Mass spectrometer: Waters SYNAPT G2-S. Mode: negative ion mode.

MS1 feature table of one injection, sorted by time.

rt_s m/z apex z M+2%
629 804.724 3.5e2 - -
629 154.947 3.3e2 - -
629 814.697 2.9e2 - -
629 569.829 2.9e2 - -
629 736.737 2.4e2 - -
629 790.760 2.2e2 - -
629 271.064 2.0e2 - -
633 280.898 7.3e2 - -
633 433.061 3.8e2 - -
633 469.901 3.4e2 - -
633 309.150 2.1e2 - -
633 196.024 1.9e2 - -
636 295.158 4.7e2 - -
636 528.853 2.6e2 - -
636 338.862 2.3e2 - -
641 365.140 9.8e2 - -
641 146.923 4.2e2 - -
641 622.843 4.1e2 - -
641 380.825 3.2e2 - -
641 448.818 3.0e2 - -
641 764.765 2.5e2 - -
641 709.561 2.2e2 - -
641 132.868 2.1e2 - -
641 172.942 1.8e2 - -
644 355.155 3.1e2 - -
649 814.775 4.3e2 - -
649 490.815 4.0e2 - -
649 814.678 2.8e2 - -
649 300.150 2.0e2 - -
649 830.665 1.8e2 - -
653 484.860 7.7e2 - -
653 486.869 3.1e2 - -
653 805.734 2.2e2 - -
653 726.722 2.1e2 - -
653 589.901 1.6e2 - -
653 349.887 1.5e2 - -
657 774.791 3.8e2 - -
657 406.858 3.7e2 - -
657 553.868 3.0e2 - -
657 374.809 2.8e2 - -
